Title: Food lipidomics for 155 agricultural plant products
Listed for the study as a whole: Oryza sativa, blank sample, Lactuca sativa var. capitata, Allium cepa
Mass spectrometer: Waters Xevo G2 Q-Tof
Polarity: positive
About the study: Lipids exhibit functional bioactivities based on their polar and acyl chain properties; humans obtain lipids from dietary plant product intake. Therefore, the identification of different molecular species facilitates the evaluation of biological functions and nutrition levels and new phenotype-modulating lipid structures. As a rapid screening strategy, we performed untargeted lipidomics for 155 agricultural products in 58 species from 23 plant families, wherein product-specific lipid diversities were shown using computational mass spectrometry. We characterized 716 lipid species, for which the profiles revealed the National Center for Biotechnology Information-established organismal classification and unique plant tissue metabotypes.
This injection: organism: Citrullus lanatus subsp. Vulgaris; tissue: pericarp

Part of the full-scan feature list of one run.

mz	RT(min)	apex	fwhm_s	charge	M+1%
217.072	0.30	1.2e3	6	-	-
156.078	0.30	1.1e3	6	-	-
132.103	0.30	1.0e3	6	-	-
323.073	0.30	8.8e2	7	-	-
167.091	0.30	7.8e2	7	-	-
369.114	0.30	4.7e2	8	-	-
353.089	0.30	4.2e2	8	-	-
207.134	0.30	3.5e2	5	-	-
202.124	0.33	1.0e3	4	-	-
267.142	0.34	8.1e2	5	-	-
200.072	0.34	7.5e2	2	-	-
265.148	0.34	5.1e2	5	-	-
169.127	0.34	4.7e2	8	-	-
130.056	0.34	4.5e2	8	-	-
182.190	0.34	4.2e2	6	-	-
156.084	0.34	3.2e2	2	-	-
197.119	0.34	6.5e2	5	-	-
172.135	0.34	5.9e2	2	-	-
167.110	0.34	3.5e2	10	-	-
391.281	0.34	4.6e2	8	-	-
193.141	0.34	3.4e2	6	-	-
195.136	0.34	3.3e2	4	-	-
448.224	0.35	3.8e2	2	-	-
159.101	0.35	3.2e2	1	-	-
171.150	0.35	1.2e3	14	-	-
213.115	0.35	3.3e2	2	-	-
149.932	0.36	1.1e3	2	-	-
269.204	0.36	5.6e2	2	-	-
209.156	0.36	5.5e2	5	-	-
229.145	0.36	5.1e2	2	-	-
226.180	0.36	6.0e2	1	-	-
163.134	0.36	5.9e2	4	-	-
293.183	0.36	5.0e2	2	-	-
155.972	0.37	5.4e2	3	-	-
128.107	0.37	3.7e2	2	-	-
195.140	0.37	3.3e2	7	-	-
114.091	0.38	3.5e2	1	-	-
183.144	0.38	3.2e2	4	-	-
155.976	0.38	4.0e2	8	-	-
227.165	0.38	5.5e2	2	-	-
197.003	0.40	6.6e2	4	-	-
171.153	0.41	7.5e2	2	-	-
212.170	0.41	4.8e2	2	-	-
213.152	0.41	4.6e2	3	-	-
223.172	0.41	3.8e2	2	-	-
171.137	0.41	3.9e2	2	-	-
228.159	0.41	3.4e2	2	-	-
182.988	0.41	6.3e2	5	-	-
144.980	0.42	5.4e2	2	-	-
170.130	0.43	8.9e2	16	-	-
301.214	0.43	3.9e2	3	-	-
228.195	0.44	5.0e2	2	-	-
139.040	0.44	4.7e2	3	-	-
199.171	0.44	3.5e2	2	-	-
205.066	0.44	3.1e2	1	-	-
188.957	0.45	8.2e2	12	-	-
181.124	0.46	8.9e2	3	-	-
208.133	0.46	3.1e2	1	-	-
147.932	0.46	1.1e3	11	-	-
228.198	0.46	4.4e2	4	-	-
197.002	0.47	7.8e2	6	-	-
144.984	0.47	5.2e2	3	-	-
268.195	0.47	9.5e2	5	-	-
199.135	0.47	7.5e2	3	1	19
391.281	0.47	3.9e2	3	-	-
155.974	0.47	5.7e2	4	-	-
169.131	0.48	5.0e2	4	-	-
228.184	0.48	3.9e2	2	-	-
199.185	0.48	6.7e2	2	-	-
149.025	0.48	4.2e2	5	-	-
237.116	0.49	3.2e2	2	-	-
270.206	0.49	6.3e2	4	-	-
255.167	0.50	4.5e2	3	-	-
268.186	0.50	1.1e3	2	-	-
207.157	0.50	3.6e2	3	-	-
181.122	0.52	8.7e2	3	-	-
284.188	0.52	3.9e2	1	-	-
149.932	0.53	9.8e2	15	-	-
219.154	0.53	9.4e2	2	-	-
199.132	0.53	4.8e2	2	-	-
125.100	0.54	4.2e2	2	-	-
114.089	0.54	3.3e2	1	-	-
199.179	0.54	5.8e2	3	-	-
219.149	0.55	1.3e3	4	-	-
197.003	0.57	6.3e2	3	-	-
171.149	0.57	1.1e3	2	-	-
343.039	0.57	6.0e2	2	-	-
204.140	0.57	3.6e2	2	-	-
198.090	0.57	3.1e2	1	-	-
257.170	0.58	4.0e2	2	-	-
199.167	0.58	3.4e2	3	-	-
318.135	0.58	3.3e2	2	-	-
188.963	0.58	8.1e2	2	-	-
345.040	0.58	4.3e2	3	-	-
197.006	0.59	5.3e2	2	-	-
343.044	0.60	8.1e2	3	-	-
219.146	0.60	9.4e2	1	-	-
155.103	0.60	3.7e2	1	-	-
146.982	0.60	3.4e2	3	-	-
190.961	0.60	7.0e2	2	-	-
